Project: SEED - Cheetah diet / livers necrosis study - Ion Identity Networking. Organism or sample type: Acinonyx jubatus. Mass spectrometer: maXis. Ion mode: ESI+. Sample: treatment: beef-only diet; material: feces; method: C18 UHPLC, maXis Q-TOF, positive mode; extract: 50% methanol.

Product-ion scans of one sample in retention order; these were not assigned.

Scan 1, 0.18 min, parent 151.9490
110.008/1.00
68.981/0.85
86.992/0.64
128.019/0.44
82.013/0.39
105.003/0.29
70.979/0.20
96.989/0.19
88.990/0.16
87.992/0.13
129.020/0.13
100.024/0.12
69.982/0.11
66.017/0.09
83.014/0.09
72.939/0.08
130.016/0.07
111.012/0.07
148.028/0.07
146.032/0.06
107.001/0.05
137.046/0.05

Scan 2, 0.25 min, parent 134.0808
119.035/1.00
92.023/0.18
120.037/0.05
94.040/0.05
109.051/0.03
67.029/0.02
74.059/0.02

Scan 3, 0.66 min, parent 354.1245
192.088/1.00
193.090/0.24
174.079/0.11
110.072/0.05
119.051/0.05

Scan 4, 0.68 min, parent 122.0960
105.069/1.00
103.054/0.72
79.053/0.31
77.038/0.29
106.072/0.10
105.045/0.09
95.049/0.06
104.059/0.06
80.056/0.05
81.032/0.04
102.045/0.04
78.042/0.03

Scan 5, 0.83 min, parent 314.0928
265.005/1.00
136.061/0.99
246.996/0.98
228.984/0.74
210.973/0.64
152.057/0.35
283.018/0.23
266.007/0.19
211.976/0.19
164.057/0.17
97.027/0.17
149.059/0.17
247.999/0.15
137.065/0.11
121.966/0.11
150.078/0.10
267.014/0.10
230.981/0.10
105.032/0.07
212.969/0.07
229.990/0.06
269.002/0.06
91.053/0.06
214.962/0.06
196.012/0.05
249.025/0.05
162.078/0.05
186.085/0.05

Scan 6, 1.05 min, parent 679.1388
382.050/1.00
400.059/0.75
220.014/0.40
136.061/0.31
383.052/0.24
238.025/0.23
298.098/0.23
200.991/0.15
299.101/0.13
401.064/0.13
218.998/0.11
300.095/0.10
265.006/0.09
137.063/0.08
336.042/0.07
246.994/0.06
384.048/0.06
152.988/0.05
402.051/0.05
354.052/0.05
237.007/0.05
283.019/0.04
246.030/0.04
163.042/0.04
221.021/0.03
256.038/0.03
266.015/0.03
381.988/0.03
210.029/0.03
309.067/0.03
471.096/0.03
380.052/0.03
378.062/0.02
198.993/0.02
247.996/0.02
192.023/0.02

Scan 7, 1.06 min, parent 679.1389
382.050/1.00
400.060/0.70
220.013/0.34
238.025/0.25
136.061/0.24
298.097/0.18
200.989/0.14
265.006/0.11
299.100/0.11
401.063/0.10
218.997/0.09
246.998/0.09
383.050/0.09
336.043/0.08
471.101/0.07
237.012/0.06
137.065/0.05
192.018/0.05
402.058/0.05
256.032/0.05
354.055/0.04
117.035/0.04
246.032/0.04
384.044/0.04
210.028/0.04
327.072/0.03
266.012/0.03
310.035/0.03
404.047/0.03
201.992/0.03
385.039/0.03
498.075/0.03
239.024/0.03
283.019/0.02
170.998/0.02
216.997/0.02

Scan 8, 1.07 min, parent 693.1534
298.098/1.00
136.061/0.88
299.100/0.18
163.042/0.11
137.064/0.08
145.031/0.05
393.297/0.05
300.095/0.04

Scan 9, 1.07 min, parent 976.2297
382.050/1.00
400.059/0.83
633.134/0.12
383.052/0.11
401.061/0.10
298.096/0.09
402.057/0.07
384.050/0.05
634.132/0.04
679.132/0.03
220.013/0.02
657.096/0.02
136.062/0.02
299.098/0.02

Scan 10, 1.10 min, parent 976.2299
382.050/1.00
400.058/0.81
401.061/0.23
298.094/0.18
383.051/0.17
633.131/0.13
384.043/0.08
384.066/0.07
220.011/0.07
402.054/0.05
679.127/0.04
401.023/0.04
136.062/0.03
299.096/0.03
471.099/0.03

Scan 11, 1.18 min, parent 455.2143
223.071/1.00
195.077/0.43
224.074/0.14
136.062/0.09
116.069/0.09
294.143/0.07
121.075/0.05
291.128/0.05
149.069/0.05
161.071/0.05

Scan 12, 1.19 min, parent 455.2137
223.072/1.00
195.076/0.74
136.062/0.17
196.079/0.12
224.073/0.09
116.071/0.07
161.072/0.06
213.091/0.06
294.143/0.06
291.120/0.05
126.054/0.04

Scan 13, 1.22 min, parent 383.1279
223.029/1.00
225.028/0.46
221.014/0.45
241.039/0.19
136.063/0.18
239.026/0.14
159.089/0.14
224.026/0.09
144.081/0.08
74.058/0.06
243.043/0.05

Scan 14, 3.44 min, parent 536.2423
208.097/1.00
536.240/0.94
174.058/0.46
206.082/0.44
238.108/0.33
204.069/0.25
397.143/0.25
162.092/0.18
411.158/0.16
209.101/0.13
180.103/0.11
294.118/0.11
239.109/0.08
262.107/0.07
207.083/0.06
264.124/0.05
398.146/0.05
192.101/0.05
236.092/0.05
393.149/0.05
412.163/0.04
126.091/0.04
178.086/0.04
175.062/0.04
163.095/0.04
103.021/0.03
365.170/0.03
133.031/0.03
205.070/0.03
232.066/0.03
222.109/0.03
246.115/0.03
130.066/0.03
160.044/0.02
246.077/0.02
326.130/0.02

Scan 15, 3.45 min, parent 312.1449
124.074/1.00
138.092/0.24
125.080/0.24
166.085/0.20
234.111/0.14
206.117/0.13
110.059/0.09
96.079/0.08
121.065/0.08
207.119/0.05
192.102/0.05
126.089/0.05
276.119/0.04
248.126/0.04
218.082/0.04
81.060/0.04
194.118/0.03
93.071/0.03

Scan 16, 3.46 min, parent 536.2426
208.097/1.00
536.243/0.63
174.058/0.44
206.081/0.39
238.108/0.31
397.144/0.23
162.091/0.16
204.069/0.14
180.101/0.10
411.158/0.10
209.101/0.10
294.117/0.08
264.123/0.06
236.094/0.05
239.110/0.05
412.165/0.05
398.149/0.05
178.086/0.04
202.088/0.04
393.144/0.04
192.103/0.03
163.095/0.03
103.020/0.03
86.096/0.03
133.032/0.03
120.080/0.03
222.112/0.03
130.067/0.03
207.085/0.03
166.088/0.03
262.106/0.03
136.073/0.02
176.056/0.02
124.076/0.02
246.080/0.02
329.151/0.02

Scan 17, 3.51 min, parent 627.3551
624.034/1.00
625.404/0.23
625.040/0.18
343.163/0.17
344.170/0.10
541.996/0.09
175.120/0.09
625.309/0.08
70.066/0.08
345.172/0.08
136.074/0.08
250.090/0.07
86.095/0.07
235.117/0.07
624.318/0.07
161.091/0.07
180.104/0.07
303.168/0.06
622.028/0.06
217.141/0.06
329.140/0.06
482.132/0.05
120.081/0.05
227.176/0.05

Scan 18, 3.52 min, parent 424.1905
180.102/1.00
181.106/0.20
341.120/0.12
303.170/0.11
124.077/0.10
304.173/0.10
329.212/0.09
120.078/0.09
218.046/0.08
344.168/0.07
269.190/0.07
236.059/0.07
157.100/0.06
315.139/0.06
254.073/0.05

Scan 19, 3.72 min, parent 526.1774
503.162/1.00
485.151/0.67
504.167/0.25
486.156/0.17
387.185/0.13
505.163/0.10
405.194/0.08
369.175/0.06
487.154/0.06
423.207/0.05
521.174/0.05
406.203/0.04
467.142/0.04
196.944/0.02
388.189/0.02
214.953/0.02

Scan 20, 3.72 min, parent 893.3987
331.227/1.00
349.238/0.43
332.230/0.24
271.206/0.13
313.217/0.10
350.240/0.08
283.205/0.03
295.207/0.03
333.233/0.03
272.209/0.02
367.249/0.02

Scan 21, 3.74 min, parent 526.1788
503.163/1.00
485.151/0.61
504.167/0.27
486.154/0.21
387.185/0.11
369.178/0.10
405.195/0.10
505.168/0.07
423.206/0.06
487.165/0.05
467.142/0.05
521.175/0.05
357.175/0.04
406.201/0.04
506.172/0.04
388.194/0.03
196.944/0.03
86.096/0.03
507.160/0.03
124.079/0.03
180.100/0.02
425.130/0.02
407.183/0.02
504.112/0.02
214.951/0.02

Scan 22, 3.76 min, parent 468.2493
344.173/1.00
345.176/0.23
343.165/0.19
285.160/0.19
468.251/0.09
286.164/0.04
271.143/0.04
346.179/0.03
241.128/0.02

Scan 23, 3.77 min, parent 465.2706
344.173/1.00
285.159/0.23
343.166/0.20
345.177/0.13
170.092/0.04
286.163/0.04
465.270/0.04
271.145/0.03
283.143/0.03
241.128/0.02

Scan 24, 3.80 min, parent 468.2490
344.173/1.00
345.178/0.25
343.166/0.21
285.160/0.15
468.247/0.10
346.178/0.04
271.144/0.03
180.103/0.03
270.136/0.03
286.164/0.02

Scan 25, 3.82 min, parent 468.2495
344.173/1.00
345.177/0.23
285.160/0.23
343.165/0.16
468.248/0.07
271.145/0.05
286.164/0.04
225.138/0.03
346.178/0.02
212.132/0.02

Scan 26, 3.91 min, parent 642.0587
345.145/1.00
539.086/0.62
521.077/0.32
346.144/0.18
540.087/0.15
470.228/0.12
557.099/0.11
639.303/0.10
619.046/0.07
522.081/0.07
640.309/0.07
343.164/0.07
514.217/0.06
503.062/0.05
387.070/0.05
541.097/0.04
359.009/0.04
359.158/0.04
347.154/0.04
602.023/0.04
601.033/0.03
620.043/0.03
454.194/0.03
451.056/0.03
340.999/0.03
370.061/0.03
558.103/0.03
523.074/0.02
499.221/0.02
433.049/0.02
471.224/0.02
490.171/0.02
389.047/0.02
497.212/0.02
303.154/0.02
369.065/0.02

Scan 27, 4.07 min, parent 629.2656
629.264/1.00
506.199/0.60
343.165/0.58
399.123/0.42
591.319/0.32
381.116/0.29
507.201/0.26
400.130/0.14
344.166/0.11
524.208/0.10
401.140/0.10
622.031/0.10
505.194/0.08
592.318/0.08
383.126/0.07
180.101/0.06
382.116/0.06
466.233/0.06
613.306/0.05
480.218/0.05
467.233/0.05
525.207/0.05
593.326/0.04
462.214/0.04
623.031/0.04
345.174/0.03
86.097/0.03
508.196/0.03
510.181/0.03
468.232/0.03
301.155/0.03
365.146/0.03
366.154/0.03
397.080/0.03
120.086/0.02
353.115/0.02

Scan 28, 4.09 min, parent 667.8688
229.155/1.00
230.159/0.13
211.144/0.12
343.167/0.07
183.147/0.06
629.270/0.06
70.065/0.06
214.118/0.05
601.261/0.05
169.133/0.05
622.029/0.05
370.136/0.05
635.284/0.04
197.127/0.04
124.075/0.04
259.103/0.03
316.151/0.03
172.071/0.03
407.264/0.03
522.191/0.03
381.115/0.03
584.228/0.03
387.131/0.03
425.277/0.03
308.186/0.03
388.151/0.03
666.289/0.03
430.187/0.02
589.294/0.02
86.096/0.02
424.211/0.02
544.230/0.02
309.196/0.02
452.285/0.02
470.183/0.02
437.217/0.02

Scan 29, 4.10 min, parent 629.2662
629.266/1.00
506.196/0.91
399.125/0.71
381.115/0.45
343.167/0.41
507.199/0.31
382.121/0.22
400.129/0.22
591.316/0.14
505.190/0.14
524.205/0.14
622.029/0.13
383.129/0.12
180.102/0.11
344.167/0.11
592.318/0.11
401.133/0.09
466.228/0.09
626.338/0.09
365.146/0.08
623.020/0.07
627.169/0.07
359.133/0.06
345.170/0.06
124.076/0.06
523.251/0.06
508.203/0.06
257.129/0.05

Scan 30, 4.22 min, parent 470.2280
345.145/1.00
346.149/0.20
369.242/0.11
180.103/0.07
311.200/0.06
347.153/0.04
327.132/0.03
241.129/0.02
166.051/0.02
309.120/0.02

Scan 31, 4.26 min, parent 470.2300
345.144/1.00
346.149/0.22
180.104/0.12
170.094/0.09
468.321/0.08
346.115/0.07
162.115/0.06
318.154/0.04
166.080/0.04
264.124/0.04
467.318/0.04
116.074/0.04
271.142/0.04

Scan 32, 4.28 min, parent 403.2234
278.138/1.00
236.128/0.81
218.117/0.35
180.102/0.29
176.108/0.16
235.120/0.15
279.141/0.13
237.134/0.12
192.103/0.10
260.127/0.10
200.109/0.09
280.116/0.08
124.077/0.07
181.105/0.07
351.238/0.04
145.103/0.04
115.962/0.04
160.075/0.04
369.243/0.04
134.096/0.04
158.096/0.04
219.122/0.03
220.100/0.03
280.147/0.03
285.108/0.03
177.111/0.03
258.117/0.03
174.091/0.03
194.117/0.03
211.150/0.02
261.135/0.02
267.176/0.02
207.100/0.02
163.116/0.02
119.078/0.02
157.098/0.02

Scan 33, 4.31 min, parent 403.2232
278.138/1.00
236.128/0.88
180.102/0.32
218.117/0.31
279.141/0.23
200.107/0.18
176.107/0.16
235.118/0.15
192.103/0.10
237.132/0.09
260.129/0.07
124.076/0.06
181.105/0.06
369.250/0.05
143.088/0.04
351.232/0.04
148.005/0.04
177.110/0.04
158.096/0.04
201.110/0.04
280.144/0.03
219.122/0.03
145.096/0.03
221.131/0.03
227.143/0.03
353.245/0.03
134.093/0.03
242.118/0.03
218.079/0.03
303.171/0.02
115.957/0.02
171.118/0.02
209.135/0.02
178.114/0.02
280.114/0.02
178.087/0.02

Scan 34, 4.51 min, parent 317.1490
229.134/1.00
257.129/0.39
258.133/0.16
271.145/0.15
230.141/0.13
261.158/0.13
201.136/0.12
184.108/0.10
200.100/0.08
289.157/0.08
243.152/0.07
149.061/0.06
227.087/0.06
253.135/0.06
186.116/0.05
244.150/0.05
152.068/0.05
160.117/0.05
227.121/0.05
105.033/0.05
106.063/0.05
174.100/0.05
201.103/0.05
214.914/0.05

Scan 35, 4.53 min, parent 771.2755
646.191/1.00
330.096/0.69
647.195/0.47
648.196/0.12
166.087/0.11
449.085/0.09
180.100/0.07
165.018/0.06
149.059/0.06
331.102/0.06
463.107/0.05
481.109/0.05
303.168/0.05
687.954/0.04
355.263/0.04
424.191/0.04
685.959/0.04
768.300/0.04
328.085/0.03
554.247/0.03
628.183/0.03
431.084/0.03

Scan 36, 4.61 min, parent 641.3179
180.101/1.00
308.115/0.77
303.170/0.73
206.081/0.51
398.206/0.43
374.125/0.18
124.075/0.17
498.214/0.16
280.119/0.15
393.165/0.15
309.113/0.14
301.154/0.14
514.207/0.13
373.114/0.11
290.102/0.10
304.178/0.10
456.215/0.10
639.277/0.10
273.160/0.10
289.153/0.10
517.221/0.10
516.225/0.09
166.086/0.09
208.098/0.09
431.178/0.09
181.106/0.09
602.016/0.09
310.120/0.08
399.214/0.08
192.101/0.08
391.132/0.08
389.121/0.07
515.205/0.07
390.125/0.07
375.132/0.07
413.169/0.07

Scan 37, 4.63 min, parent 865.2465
660.208/1.00
661.211/0.41
662.212/0.13
166.086/0.07
180.104/0.06
303.169/0.06
291.172/0.06
330.098/0.03
304.172/0.02
495.128/0.02
663.220/0.02
477.120/0.02
785.285/0.02

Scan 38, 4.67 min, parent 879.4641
879.466/1.00
631.314/0.67
589.301/0.33
632.317/0.28
587.284/0.22
588.289/0.15
660.214/0.15
464.220/0.14
465.220/0.13
355.267/0.12
590.308/0.10
463.209/0.09
630.306/0.09
754.381/0.08
373.267/0.08
755.398/0.07
166.085/0.06
303.156/0.06
356.267/0.05
577.290/0.05
180.107/0.05
633.314/0.05
453.236/0.05
506.234/0.04

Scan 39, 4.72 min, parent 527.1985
411.220/1.00
527.200/0.81
393.211/0.75
429.235/0.60
447.245/0.28
394.216/0.27
412.223/0.26
509.186/0.24
430.233/0.21
510.197/0.16
491.180/0.15
465.256/0.12
401.083/0.10
180.104/0.10
355.268/0.09
525.341/0.08
399.214/0.08
201.163/0.08
159.115/0.07
165.093/0.06
413.223/0.06
185.132/0.06
223.149/0.06
81.069/0.06

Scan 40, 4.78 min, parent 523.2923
398.208/1.00
399.206/0.17
395.292/0.14
274.131/0.12
465.252/0.10
520.358/0.07
241.130/0.06
473.304/0.05
413.311/0.05
301.153/0.04
147.115/0.04
254.209/0.04
275.131/0.04
281.226/0.03
175.112/0.03
175.152/0.03
253.194/0.03
502.362/0.03
